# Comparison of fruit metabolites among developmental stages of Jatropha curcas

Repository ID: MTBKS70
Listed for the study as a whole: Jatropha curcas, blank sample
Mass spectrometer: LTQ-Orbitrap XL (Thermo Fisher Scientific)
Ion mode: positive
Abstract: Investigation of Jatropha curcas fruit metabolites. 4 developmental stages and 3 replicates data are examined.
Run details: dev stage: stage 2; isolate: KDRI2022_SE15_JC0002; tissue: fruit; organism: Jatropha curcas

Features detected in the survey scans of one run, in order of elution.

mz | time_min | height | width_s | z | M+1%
176.011 | 6.83 | 1.3e5 | 8 | - | -
487.545 | 6.83 | 1.2e5 | 7 | - | -
299.160 | 6.83 | 1.2e5 | 7 | - | -
259.092 | 6.83 | 8.2e4 | 5 | - | -
242.562 | 6.86 | 3.0e5 | 8 | - | -
437.051 | 6.86 | 2.9e5 | 12 | 1 | 17
455.061 | 6.86 | 2.4e5 | 13 | - | -
175.113 | 6.86 | 2.4e5 | 8 | - | -
484.117 | 6.86 | 2.1e5 | 8 | - | -
277.013 | 6.86 | 1.8e5 | 15 | - | -
746.329 | 6.86 | 1.6e5 | 13 | 1 | 34
580.154 | 6.86 | 1.3e5 | 8 | - | -
364.047 | 6.86 | 1.0e5 | 15 | - | -
320.109 | 6.86 | 9.3e4 | 8 | - | -
354.589 | 6.86 | 8.5e4 | 8 | - | -
177.087 | 6.86 | 8.5e4 | 8 | - | -
244.111 | 6.86 | 8.3e4 | 10 | - | -
377.030 | 6.86 | 7.9e4 | 12 | - | -
484.572 | 6.86 | 6.6e4 | 7 | - | -
175.104 | 6.89 | 4.6e5 | 8 | - | -
202.107 | 6.89 | 2.5e5 | 19 | - | -
175.100 | 6.89 | 2.5e5 | 7 | - | -
175.114 | 6.89 | 2.4e5 | 8 | - | -
306.130 | 6.89 | 1.8e5 | 20 | - | -
157.097 | 6.89 | 1.5e5 | 7 | - | -
399.161 | 6.89 | 1.1e5 | 7 | - | -
175.120 | 6.89 | 9.3e4 | 8 | - | -
337.071 | 6.89 | 8.1e4 | 20 | - | -
218.114 | 6.89 | 6.8e4 | 7 | - | -
112.076 | 6.91 | 6.9e5 | 10 | - | -
129.102 | 6.91 | 5.2e5 | 10 | - | -
517.224 | 6.91 | 4.1e5 | 8 | 1 | 24
176.105 | 6.91 | 3.7e5 | 8 | - | -
213.064 | 6.91 | 3.4e5 | 7 | - | -
303.143 | 6.91 | 2.1e5 | 8 | - | -
232.129 | 6.91 | 1.5e5 | 8 | - | -
679.277 | 6.91 | 9.4e4 | 8 | - | -
459.093 | 6.91 | 9.3e4 | 7 | - | -
123.055 | 6.94 | 6.2e5 | 13 | 1 | 5
175.104 | 6.94 | 4.3e5 | 10 | - | -
131.118 | 6.94 | 2.4e5 | 8 | - | -
249.037 | 6.94 | 2.3e5 | 10 | - | -
129.055 | 6.94 | 1.7e5 | 10 | - | -
228.108 | 6.94 | 1.7e5 | 7 | - | -
487.213 | 6.94 | 1.2e5 | 8 | - | -
175.118 | 6.94 | 9.8e4 | 8 | - | -
175.090 | 6.94 | 9.3e4 | 21 | - | -
326.077 | 6.94 | 7.2e4 | 15 | - | -
206.102 | 6.97 | 2.3e5 | 8 | - | -
248.124 | 6.97 | 1.5e5 | 12 | - | -
429.082 | 6.97 | 1.5e5 | 18 | - | -
381.061 | 6.97 | 1.3e5 | 8 | - | -
1139.653 | 6.97 | 1.3e5 | 17 | 1 | 76
334.066 | 6.97 | 1.2e5 | 8 | - | -
201.993 | 6.97 | 1.2e5 | 17 | - | -
295.024 | 6.97 | 1.1e5 | 17 | - | -
177.034 | 6.97 | 1.0e5 | 18 | - | -
164.055 | 6.97 | 1.0e5 | 7 | - | -
395.166 | 6.97 | 6.5e4 | 7 | - | -
103.112 | 7.00 | 6.9e5 | 91 | - | -
222.061 | 7.00 | 4.0e5 | 8 | - | -
117.055 | 7.00 | 2.7e5 | 10 | - | -
101.060 | 7.00 | 2.5e5 | 13 | - | -
278.087 | 7.00 | 1.7e5 | 8 | - | -
355.082 | 7.00 | 1.6e5 | 7 | - | -
385.092 | 7.00 | 1.5e5 | 8 | - | -
221.024 | 7.00 | 1.1e5 | 8 | - | -
365.084 | 7.00 | 8.9e4 | 11 | - | -
372.150 | 7.00 | 7.6e4 | 32 | - | -
319.161 | 7.02 | 4.8e5 | 11 | 1 | 14
238.639 | 7.02 | 3.8e5 | 8 | - | -
270.118 | 7.02 | 3.5e5 | 32 | 1 | 9
158.003 | 7.02 | 2.6e5 | 18 | - | -
336.140 | 7.02 | 1.9e5 | 10 | - | -
404.140 | 7.02 | 1.1e5 | 11 | - | -
260.197 | 7.02 | 8.1e4 | 7 | - | -
819.416 | 7.02 | 7.0e4 | 28 | - | -
351.069 | 7.05 | 6.2e5 | 10 | 1 | 11
210.061 | 7.05 | 6.1e5 | 7 | - | -
295.102 | 7.05 | 5.7e5 | 10 | 1 | 11
230.990 | 7.05 | 4.4e5 | 7 | - | -
118.050 | 7.05 | 4.3e5 | 8 | - | -
291.082 | 7.05 | 3.9e5 | 7 | - | -
188.067 | 7.05 | 3.7e5 | 8 | - | -
325.043 | 7.05 | 3.0e5 | 8 | - | -
543.132 | 7.05 | 2.5e5 | 8 | - | -
352.087 | 7.05 | 2.3e5 | 7 | - | -
313.113 | 7.05 | 2.2e5 | 8 | - | -
130.602 | 7.05 | 2.1e5 | 10 | - | -
343.124 | 7.05 | 1.9e5 | 10 | - | -
158.081 | 7.05 | 1.4e5 | 8 | - | -
622.219 | 7.05 | 1.2e5 | 8 | - | -
308.098 | 7.05 | 1.2e5 | 7 | - | -
326.108 | 7.05 | 1.1e5 | 8 | - | -
464.188 | 7.05 | 9.4e4 | 7 | - | -
269.161 | 7.05 | 8.9e4 | 5 | - | -
425.177 | 7.05 | 7.9e4 | 5 | - | -
335.095 | 7.05 | 7.6e4 | 8 | - | -
522.203 | 7.08 | 6.4e5 | 10 | 1 | 16
475.166 | 7.08 | 6.2e5 | 6 | - | -
